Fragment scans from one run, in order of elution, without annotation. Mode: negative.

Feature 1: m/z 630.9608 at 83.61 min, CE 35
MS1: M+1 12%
       m/z  INTENSITY
---------------------
  281.0750        754
  381.1774        369
  395.2343        263
  451.6806        224
  457.6588        291
  485.3375        391
  486.2236        354
  563.0041        535
  570.4046        252
  583.2076        464
  584.5187        410
  586.9794        408
  594.9160        448
  602.1065        351
  604.7427        260
  612.5912        999
  613.5012        390
  615.0668        249

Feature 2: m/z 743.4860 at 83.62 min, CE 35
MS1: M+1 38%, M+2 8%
       m/z  INTENSITY
---------------------
  255.2841         36
  507.4858        196
  508.2546        284
  509.3149        188
  680.9595        999
  699.3190         52
  725.1552         23
  726.7156         22

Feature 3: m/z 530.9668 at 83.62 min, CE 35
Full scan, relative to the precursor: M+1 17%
       m/z  INTENSITY
---------------------
  168.9342        237
  269.0410        513
  281.0024        999
  331.0175        434
  376.3844        227
  381.2755        475
  433.1642        207
  434.2846        486
  440.7548        186
  471.5317        301
  484.0836        210
  486.4567        563
  487.5445        263
  494.1874        478
  495.3052        335
  501.0771        294
  511.1414        220
  513.4391        524

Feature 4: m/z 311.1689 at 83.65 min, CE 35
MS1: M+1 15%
       m/z  INTENSITY
---------------------
  170.0531         52
  182.9690        999
  184.0424        193
  196.9610         50
  198.1217        104
  225.1740         26
  237.2486         26
  239.0830         75
  242.9598         35
  247.2568         84
  249.1309         21
  255.2569         26
  265.2635         36
  267.2404        145
  283.2663         29
  292.2344         25
  293.2283        533
  295.0555         23

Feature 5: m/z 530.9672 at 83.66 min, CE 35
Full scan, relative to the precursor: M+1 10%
       m/z  INTENSITY
---------------------
  168.9888        149
  228.1381        103
  269.0492        267
  277.1594        174
  281.0442        999
  283.3419        112
  331.2409        611
  332.0961        147
  381.2221        195
  435.1137        117
  463.2532        434
  487.1553        138
  494.4833        250
  495.2294        135
  496.2687        205
  513.0493        644
  524.8436        131
  526.6130        120

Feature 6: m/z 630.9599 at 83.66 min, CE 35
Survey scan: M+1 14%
       m/z  INTENSITY
---------------------
  218.9766        500
  251.2807        297
  281.1503        473
  322.8262        240
  347.2582        272
  381.1967        621
  481.0560        292
  485.3414        662
  503.3896        283
  510.9756        425
  537.1619        594
  546.9820        430
  551.2811        549
  584.2280        999
  587.6983        377
  596.3790        319
  612.6193        637
  613.3813        248

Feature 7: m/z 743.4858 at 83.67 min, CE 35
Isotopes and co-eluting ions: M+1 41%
       m/z  INTENSITY
---------------------
  279.2987         47
  280.3454         21
  281.2082         35
  507.3378        154
  508.3526        265
  509.3832        143
  557.4941         24
  681.0467        999
  725.0216         24

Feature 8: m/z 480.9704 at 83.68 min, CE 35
       m/z  INTENSITY
---------------------
  168.9852        172
  185.0700        146
  219.0829        171
  245.0714        256
  280.9381        999
  331.1075        569
  377.2184        414
  389.7847        197
  393.3296        254
  419.4071        231
  435.3536        345
  437.3716        986
  439.0577        155
  439.7041        152
  445.3151        154
  447.3816        151
  462.3499        623
  463.4293        600

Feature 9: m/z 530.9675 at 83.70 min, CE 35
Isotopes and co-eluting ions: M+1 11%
       m/z  INTENSITY
---------------------
  185.0487         84
  195.1919        175
  210.1884         84
  269.1035        293
  281.0862        596
  331.0884        559
  381.0166        411
  400.1309         93
  471.4309        149
  484.3295        434
  486.4444        115
  487.2477        172
  491.9316        106
  494.3166        104
  495.1003         86
  511.0956        121
  512.6093        999
  513.5724        350

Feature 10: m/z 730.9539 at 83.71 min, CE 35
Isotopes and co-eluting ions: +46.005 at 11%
       m/z  INTENSITY
---------------------
  269.1603        340
  285.3351        356
  319.3403        244
  330.9375        432
  372.3088        230
  431.0186        429
  467.5008        478
  580.8956        222
  622.0536        272
  624.8027        376
  641.1832        290
  660.5381        302
  672.6415        257
  687.1610        398
  700.6868        627
  712.2864        999
  713.4942        448
  722.2277        273

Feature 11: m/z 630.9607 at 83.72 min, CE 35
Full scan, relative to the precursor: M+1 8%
       m/z  INTENSITY
---------------------
  280.9661        438
  290.1384        270
  331.1187        579
  381.0006        906
  431.0959        401
  485.5106        525
  495.5831        333
  517.5249        466
  519.7808        282
  534.1719        283
  584.3963        999
  585.1464        953
  587.1526        367
  588.1762        298
  597.5000        436
  598.9908        396
  612.2097        886
  620.5511        490

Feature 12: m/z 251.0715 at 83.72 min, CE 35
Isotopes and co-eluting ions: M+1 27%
       m/z  INTENSITY
---------------------
   96.9858         50
  124.9069        128
  152.9657        243
  163.2129         77
  173.9177        110
  177.0527         96
  179.9151         73
  183.0057         54
  189.1188         40
  194.9393        110
  207.8488        392
  208.9944         54
  220.9727         83
  222.0753        131
  223.1238        999
  223.9254         90
  233.0989        355
  235.1465         86

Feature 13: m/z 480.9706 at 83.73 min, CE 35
       m/z  INTENSITY
---------------------
  168.9932        278
  218.9821        102
  245.2839        368
  281.0681        390
  321.0583        217
  330.9960        423
  374.9895        114
  393.4269        149
  402.2032         88
  421.1032         99
  434.2888         93
  437.3815        437
  444.3966        172
  445.3022        263
  447.0743        219
  461.3047        368
  463.4482        999
  464.4057         91

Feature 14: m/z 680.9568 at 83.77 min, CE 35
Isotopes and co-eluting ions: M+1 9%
       m/z  INTENSITY
---------------------
  249.0723        370
  318.9169        433
  331.1124        626
  331.8054        446
  390.9158        316
  430.9168        677
  485.2249        387
  486.9997        610
  505.0470        280
  533.8680        486
  581.0755        534
  592.7409        425
  613.3900        999
  621.5543        343
  651.9603        258
  661.4111        844
  662.4897        333
  663.3896        323

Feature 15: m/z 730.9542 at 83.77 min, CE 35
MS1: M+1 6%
       m/z  INTENSITY
---------------------
  269.1306        380
  279.2279        169
  281.1520        646
  330.9716        999
  459.4355        183
  481.0526        241
  516.9470        411
  624.3114        261
  635.6114        337
  663.2797        396
  666.9045        395
  674.8473        235
  684.4105        839
  685.7756        430
  691.0823        319
  695.2741        250
  711.1290        344
  712.6469        505

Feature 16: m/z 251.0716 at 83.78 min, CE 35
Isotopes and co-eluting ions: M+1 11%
       m/z  INTENSITY
---------------------
   98.9834         45
  148.9905         30
  161.1122         82
  182.8493         90
  193.1646        149
  203.1727         56
  205.1565        283
  207.0772        999
  222.1714        263
  224.0818         64
  231.1803         74
  233.0811        587
  234.1774         67
  235.2911         29
  235.9953         41

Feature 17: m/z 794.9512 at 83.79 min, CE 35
       m/z  INTENSITY
---------------------
  464.2232         33
  730.9355        999
  748.4910        651
  776.2774         24

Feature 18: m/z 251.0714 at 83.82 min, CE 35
       m/z  INTENSITY
---------------------
   81.0049         68
  100.9795        180
  112.9330        455
  135.1035        216
  182.9494        136
  189.1399        354
  190.9795        270
  195.0440         89
  205.2269         68
  206.9704        999
  209.1877        323
  210.1581        540
  215.0921        183
  222.1708        378
  223.0714        235
  230.8388        260
  235.1661        318
  236.1179         61

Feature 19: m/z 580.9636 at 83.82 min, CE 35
       m/z  INTENSITY
---------------------
  281.1278        178
  309.1730        120
  330.9619        216
  381.0975        469
  419.1832        130
  430.9865        276
  449.4532        117
  476.9277        133
  519.2713        270
  521.5289        198
  534.3600        236
  535.4626         98
  536.3651        316
  537.4712        411
  543.5098         98
  544.3941        152
  562.2744        133
  563.3956        999

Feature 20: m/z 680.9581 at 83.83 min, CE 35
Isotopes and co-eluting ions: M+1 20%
       m/z  INTENSITY
---------------------
  218.9402        349
  269.0029        286
  280.7585        999
  331.0181        413
  335.0891        240
  359.0441        413
  418.7726        312
  493.7268        590
  495.4874        513
  508.5341        394
  533.5764        342
  620.4661        320
  628.6348        725
  634.9446        983
  636.5923        560
  645.3039        591
  647.4576        518
  663.8031        320

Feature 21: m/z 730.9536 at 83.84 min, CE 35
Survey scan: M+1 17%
       m/z  INTENSITY
---------------------
  219.0734        297
  241.2121        350
  279.1809        432
  281.1224        897
  293.3582        363
  299.2337        506
  319.0815        390
  331.0396        536
  381.0604        376
  425.0801        425
  531.1169        390
  564.5957        999
  667.2772        917
  670.7347        404
  684.8035        703
  686.0277        794
  712.3480        454
  713.6328        381

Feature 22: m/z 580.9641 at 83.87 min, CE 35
       m/z  INTENSITY
---------------------
  215.0741        117
  221.8389        134
  269.1292        156
  281.1473        314
  319.1538        144
  331.1285        458
  381.1207        397
  437.1989        298
  513.0758        132
  533.9637        293
  535.0910        248
  536.4357        466
  537.3264        281
  542.1598        157
  551.4266        127
  561.2067        200
  562.4547        134
  563.4140        999

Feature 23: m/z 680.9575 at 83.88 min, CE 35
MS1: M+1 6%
       m/z  INTENSITY
---------------------
  255.1223        196
  319.1814        107
  369.2275        122
  419.8268        117
  431.0535        155
  455.9294        239
  481.1015        469
  582.2017        200
  607.5510        103
  611.8937        128
  618.8667        103
  635.2693        113
  637.5392        182
  653.5223        126
  658.4624        138
  660.9214        102
  662.6518        999
  663.6385        326

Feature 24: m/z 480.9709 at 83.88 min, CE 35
       m/z  INTENSITY
---------------------
  168.9343        199
  244.9937        203
  281.0218        644
  331.0370        279
  339.0632        146
  388.8999        132
  412.4775        146
  417.1028        147
  419.0089        154
  419.7171        330
  435.0859        578
  436.4829        208
  437.3607        617
  461.5304        291
  462.4244        132
  463.4297        999
  464.5683        200
  465.3544        221

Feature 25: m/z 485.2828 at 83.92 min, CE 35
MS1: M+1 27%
       m/z  INTENSITY
---------------------
  280.1545        506
  281.0878         63
  372.2132         26
  386.2535         55
  413.3087         59
  414.2719         32
  421.3770        469
  422.4507        128
  427.3160         54
  428.2896        239
  429.3451        355
  430.4157         80
  455.3363         78
  467.2551         55
  469.3134        999
  470.3561        759
  471.4270        105

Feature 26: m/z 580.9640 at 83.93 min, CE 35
       m/z  INTENSITY
---------------------
  280.9583        321
  331.0008        959
  381.2208        999
  431.3238        181
  449.2311        198
  485.4062        214
  500.9798        254
  512.1301        314
  534.3433        399
  535.3001        256
  536.3477        529
  537.3410        437
  541.3469        237
  545.2508        190
  562.5294        606
  563.1461        200
  563.7641        553
  565.3526        242

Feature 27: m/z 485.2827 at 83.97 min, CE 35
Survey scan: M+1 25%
       m/z  INTENSITY
---------------------
  280.2682        440
  281.2421         70
  386.2825         42
  413.1659         67
  414.3342         26
  421.3965        344
  422.4565        124
  427.4123         61
  428.2258        215
  429.2932        306
  430.4211         47
  455.2935         54
  467.4484         36
  469.2931        999
  470.3890        530
  471.3904         79

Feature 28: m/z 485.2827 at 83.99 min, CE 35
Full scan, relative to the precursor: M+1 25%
       m/z  INTENSITY
---------------------
  280.1432        232
  281.2363        223
  387.3108         27
  421.3587         49
  422.4714        346
  423.2649         35
  427.4086         41
  428.3737        156
  429.3543        252
  430.3236        195
  431.3629         55
  440.0298         40
  450.2960         28
  456.1877         45
  468.4195         75
  469.4451        182
  470.3862        999
  471.4146        432

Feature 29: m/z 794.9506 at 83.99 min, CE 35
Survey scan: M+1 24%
       m/z  INTENSITY
---------------------
  538.5193         28
  730.9982        999
  748.1472         83
  748.7510        135
  774.9694         20
  785.3720         45

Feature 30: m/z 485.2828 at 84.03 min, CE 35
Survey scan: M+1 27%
       m/z  INTENSITY
---------------------
  265.1290         31
  280.1523        492
  281.2103         80
  372.3237         53
  386.2579         29
  413.3964         69
  421.3590        492
  422.3649        124
  427.2919         97
  428.3044        250
  429.2737        480
  430.3863         81
  455.2926         56
  456.2515         30
  467.4142         57
  469.2552        999
  470.3109        678
  471.4046         91

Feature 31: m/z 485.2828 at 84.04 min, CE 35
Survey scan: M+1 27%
       m/z  INTENSITY
---------------------
  280.1213        310
  281.1658        263
  413.4803         57
  421.4271        123
  422.4236        431
  423.3927         48
  429.3514        360
  430.3064        316
  431.3714         75
  442.1959         70
  450.2261         44
  456.2775         62
  458.6602         41
  468.1931         51
  469.5246        259
  470.3752        999
  471.3391        617
  472.2932         43

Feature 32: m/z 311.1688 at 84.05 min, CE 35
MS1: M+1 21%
       m/z  INTENSITY
---------------------
  170.0092         30
  183.0614        999
  183.9920        211
  197.2151         54
  197.9408         66
  211.9811         32
  225.1074         45
  231.1796         26
  239.0768         77
  243.2541         35
  249.1024        121
  251.1348         36
  253.1765         36
  266.0823         46
  267.2026        211
  271.2151         24
  293.1702        744
  295.1684         35

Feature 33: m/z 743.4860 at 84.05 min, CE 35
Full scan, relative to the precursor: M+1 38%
       m/z  INTENSITY
---------------------
  506.5128         66
  507.3893        125
  508.3731        324
  509.4193        301
  680.9507        999
  699.6761         24
  727.6473         49

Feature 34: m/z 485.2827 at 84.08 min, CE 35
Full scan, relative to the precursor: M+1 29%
       m/z  INTENSITY
---------------------
  280.2017        309
  281.2408        193
  282.2351         33
  414.3415         79
  422.4206        377
  424.2664         29
  427.4345         40
  428.3257         75
  429.3098        341
  430.1953        201
  440.0862         37
  455.2247         33
  456.3850         64
  467.9324         52
  469.3130        262
  470.2858        999
  471.3312        480
  472.2979         49

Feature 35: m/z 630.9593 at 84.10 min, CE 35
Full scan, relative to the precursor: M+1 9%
       m/z  INTENSITY
---------------------
  219.2132        488
  280.9467        593
  300.2242        426
  331.0980        999
  515.0206        491
  524.2900        680
  546.3476        826
  553.8703        474
  563.1298        481
  571.5017        682
  573.0158        947
  584.5904        602
  585.2592        952
  586.5031        987
  587.6306        568
  597.1645        444
  611.4226        426
  612.6588        785

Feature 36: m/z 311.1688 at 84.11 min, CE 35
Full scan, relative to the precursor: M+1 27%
       m/z  INTENSITY
---------------------
   95.0089         34
  170.0691         36
  183.0021        999
  183.9456        137
  185.0278         27
  197.1044         52
  198.0344         59
  211.0579         39
  249.2943        157
  250.2238         24
  251.2598         30
  265.3049         34
  267.2601        268
  269.1799         22
  275.2864         37
  291.0828         41
  293.1866        605
  295.3221         69

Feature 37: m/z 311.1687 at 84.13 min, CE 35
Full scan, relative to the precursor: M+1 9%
       m/z  INTENSITY
---------------------
  183.0326        999
  184.1113        155
  196.9602         55
  198.0599         89
  199.1703         33
  225.0554         51
  239.2229         54
  247.2648        104
  249.2511        173
  255.2164         70
  267.3185        250
  293.2112        661
  295.1945         23
  311.1726        335

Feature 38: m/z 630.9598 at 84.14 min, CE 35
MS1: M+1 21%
       m/z  INTENSITY
---------------------
  281.1106        759
  318.9501        455
  325.7207        372
  331.1450        743
  369.1498        622
  400.3340        399
  485.3619        556
  507.2849        826
  541.5030        352
  548.7477        307
  560.4054        303
  563.1400        710
  570.7296        450
  584.2391        927
  584.8544        481
  611.5634        412
  612.3389        999
  613.3239        619

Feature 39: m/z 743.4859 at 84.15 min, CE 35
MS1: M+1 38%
       m/z  INTENSITY
---------------------
  255.0056         27
  279.2793         44
  281.3211         48
  414.2131         41
  507.2225        108
  508.2896        257
  509.4501        180
  681.0172        999
  685.5956         23
  699.6999         29
  700.8488         49
  724.9661         39

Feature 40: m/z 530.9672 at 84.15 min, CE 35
       m/z  INTENSITY
---------------------
  219.1125        281
  229.2107        528
  269.1035        396
  280.9073        968
  312.1024        237
  331.1481        999
  381.1023        844
  431.3011        239
  433.9409        784
  457.0435        219
  462.6523        272
  471.1550        489
  486.0890        427
  494.2162        294
  495.9703        268
  511.0261        276
  512.5142        318
  513.2969        676

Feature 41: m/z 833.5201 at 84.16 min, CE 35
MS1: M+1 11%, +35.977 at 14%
       m/z  INTENSITY
---------------------
  255.1626        554
  297.2792        292
  391.2397        627
  403.3232        152
  407.3914        199
  509.1299        185
  553.3401        999
  571.5209        473
  595.4726        371
  728.8713        211
  768.8361        205
  783.0529        164
  787.5238        893
  792.8693        242
  801.2817        131
  812.8557        265
  815.3703        202
  818.5196        151

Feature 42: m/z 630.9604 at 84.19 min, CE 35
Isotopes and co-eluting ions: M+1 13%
       m/z  INTENSITY
---------------------
  281.0174        636
  331.0270        745
  359.1153        321
  369.1217        320
  431.1199        242
  550.2112        361
  551.1670        328
  562.4809        275
  571.4173        235
  584.3337        393
  585.4753        238
  587.5040        313
  592.3915        256
  602.4772        298
  607.7537        241
  611.1565        391
  612.3388        859
  613.3467        999

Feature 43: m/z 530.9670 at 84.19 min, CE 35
       m/z  INTENSITY
---------------------
  280.9626        505
  330.9842        999
  343.1453        155
  381.1658        284
  384.0554        153
  417.3715        159
  434.9567        506
  442.4694        197
  443.2905        194
  468.0286        193
  470.7915        294
  471.4108        166
  477.4412        178
  485.5936        256
  494.3046        226
  512.1926        604
  513.3933        736
  518.6257        191

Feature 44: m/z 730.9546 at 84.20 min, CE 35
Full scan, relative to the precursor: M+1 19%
       m/z  INTENSITY
---------------------
  256.2678        323
  279.2919        238
  281.0498        393
  319.2607        345
  331.1177        843
  381.1441        847
  417.0247        601
  490.8864        250
  536.1514        296
  547.3542        293
  591.0344        364
  619.6818        424
  659.5705        350
  663.4156        513
  664.9840        918
  684.1579        851
  686.5492        362
  712.6773        999

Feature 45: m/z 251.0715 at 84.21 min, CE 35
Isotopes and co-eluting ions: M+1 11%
       m/z  INTENSITY
---------------------
   82.9313        139
   97.0045        104
  104.8693        132
  116.9392         97
  148.9997        125
  153.0992        139
  179.0077        118
  183.0316        271
  189.0595        153
  191.2398         97
  194.2278         97
  207.0012        662
  207.9535        536
  209.1911        941
  222.2577        125
  223.1895        111
  233.1908        999
  236.0715        255

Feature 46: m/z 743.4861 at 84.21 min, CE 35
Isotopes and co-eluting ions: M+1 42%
       m/z  INTENSITY
---------------------
  255.1240         34
  256.2611         39
  279.2072         73
  416.3493         25
  507.3625        171
  508.2881        403
  509.3347        321
  631.4265         27
  680.9759        999
  699.2461         42
  701.6426         21
  727.1887         35

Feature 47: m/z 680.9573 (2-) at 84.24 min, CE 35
       m/z  INTENSITY
---------------------
  275.2066        699
  278.2557        561
  280.7628        950
  330.9729        766
  404.2798        427
  531.2209        405
  601.5792        567
  607.2265        427
  616.8419        420
  620.9426        769
  621.8027        384
  635.1091        518
  636.6558        554
  637.5271        505
  644.3784        891
  661.2443        983
  663.4965        999
  666.3638        427

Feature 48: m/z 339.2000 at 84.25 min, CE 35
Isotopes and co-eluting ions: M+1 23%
       m/z  INTENSITY
---------------------
  170.0500         34
  182.9221        999
  184.1073        113
  197.0900         35
  225.1761         28
  239.2558         65
  265.1584         30
  267.2833         23
  275.3082         57
  279.2195         39
  293.2196         37
  295.1549        187
  296.2245         24
  321.2499        381
  323.2142         77

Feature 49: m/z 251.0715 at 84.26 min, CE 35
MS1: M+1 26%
       m/z  INTENSITY
---------------------
  150.9634         49
  179.1311        160
  180.1344         59
  194.1888        186
  204.8192         44
  206.8260        999
  223.2470        286
  233.1623        211
  234.2307        151
  234.9420         80

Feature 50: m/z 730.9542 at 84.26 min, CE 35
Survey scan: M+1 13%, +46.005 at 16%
       m/z  INTENSITY
---------------------
  219.0891        384
  242.3011        303
  278.8361        547
  331.0050        490
  369.0099        809
  414.9609        351
  430.8939        387
  445.2067        516
  531.3436        595
  562.0870        296
  586.8344        406
  636.2455        637
  668.3162        782
  680.3911        437
  684.3943        999
  685.3723        683
  687.7393        529
  712.4772        409

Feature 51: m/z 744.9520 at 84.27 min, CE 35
       m/z  INTENSITY
---------------------
  253.2182         24
  256.2403         48
  277.1181         43
  279.1842         74
  413.2946         26
  415.1921         36
  484.3709         22
  490.3196         33
  507.3339        971
  508.2961        999
  509.2691         75
  632.8317         25
  680.9476        615
  724.9818         36
  726.4708         24

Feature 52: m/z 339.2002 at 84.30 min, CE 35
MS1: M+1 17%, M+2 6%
       m/z  INTENSITY
---------------------
  169.9488         83
  179.2021         31
  182.9693        999
  184.0763         98
  197.0946         72
  198.0770         50
  239.1400         75
  240.1375         32
  275.0690        103
  295.3088        170
  321.2563        408
  322.1673         21
  323.2514         32

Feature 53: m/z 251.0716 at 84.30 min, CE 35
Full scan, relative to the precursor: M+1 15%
       m/z  INTENSITY
---------------------
   80.0090        115
   97.0240        192
  140.1728        123
  178.0164        114
  191.0960        291
  194.1435        568
  199.9720        166
  205.1516        241
  206.1761        999
  207.0979        257
  208.1432        218
  210.8232        212
  215.1063        192
  222.1729        163
  223.2739        528
  223.9525        182
  231.0948        286
  234.9294        105

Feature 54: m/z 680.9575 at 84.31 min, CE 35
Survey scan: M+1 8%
       m/z  INTENSITY
---------------------
  281.1869        607
  331.0953        889
  355.0999        310
  380.7815        458
  429.0491        495
  480.8867        613
  508.4905        487
  547.9803        396
  580.4930        398
  593.4642        335
  600.8811        512
  613.0157        662
  621.0308        999
  635.3130        718
  644.0618        300
  660.9936        336
  662.4891        912
  663.4672        570

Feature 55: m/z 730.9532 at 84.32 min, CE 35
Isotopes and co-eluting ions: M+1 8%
       m/z  INTENSITY
---------------------
  219.0553        218
  281.0152        999
  330.9641        371
  381.1275        238
  402.2133        160
  431.1180        195
  469.3555        353
  477.4239        197
  481.0381        237
  547.0278        160
  613.3810        208
  643.4495        176
  693.2800        181
  694.0670        350
  694.9994        188
  699.8798        155
  712.5974        303
  713.6339        433

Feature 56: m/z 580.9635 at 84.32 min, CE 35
       m/z  INTENSITY
---------------------
  269.2646        260
  280.9516        783
  322.1297        181
  331.0294        801
  339.2847        209
  381.1973        432
  386.0663        445
  430.8898        176
  477.2094        232
  490.8039        222
  516.1950        186
  536.2968        360
  537.3643        999
  545.1536        228
  551.3998        191
  560.9745        338
  562.3705        189
  563.3931        498

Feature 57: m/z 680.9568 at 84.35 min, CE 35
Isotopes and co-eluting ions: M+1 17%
       m/z  INTENSITY
---------------------
  330.9934        558
  345.2574        306
  380.9593        905
  445.2034        285
  549.4511        512
  550.4651        390
  565.6565        363
  579.2661        346
  584.2592        330
  585.2085        267
  618.8727        657
  623.2856        301
  634.4453        640
  636.3819        814
  643.4969        627
  644.1915        485
  660.8893        381
  663.0244        999

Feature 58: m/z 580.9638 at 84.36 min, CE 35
       m/z  INTENSITY
---------------------
  168.8551        175
  269.2009        174
  281.1107        912
  313.2278        174
  331.1691        999
  348.9247        298
  381.0087        266
  449.2405        215
  457.3879        210
  511.9428        175
  534.4798        436
  535.9631        542
  537.4811        722
  544.0189        765
  562.1443        558
  563.2020        399
  563.8716        233
  571.3148        152

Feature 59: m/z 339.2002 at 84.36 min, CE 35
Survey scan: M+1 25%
       m/z  INTENSITY
---------------------
  170.0152         57
  182.9447        999
  183.9774         78
  197.0269         61
  198.1398         26
  224.7969         22
  226.2401         31
  239.1909         24
  239.9883         26
  253.2018         41
  275.3258         71
  277.2785         53
  279.0792         29
  282.0800         28
  295.2735        143
  321.3612        311
  323.3383         63

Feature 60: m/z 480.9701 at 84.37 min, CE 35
       m/z  INTENSITY
---------------------
  168.9651        360
  245.2625        508
  266.9525        177
  281.0258        999
  282.0696        251
  331.1589        538
  393.7234        188
  401.2658        233
  407.2282        170
  413.9582        170
  423.3648        177
  434.8798        325
  436.2307        253
  437.3728        460
  447.2110        273
  460.8247        167
  463.4495        951
  464.4420        384

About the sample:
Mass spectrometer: LTQ-FT (Thermo Fisher Scientific)
Sample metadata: a blank or control run
Project: LC-MS analysis of parsley
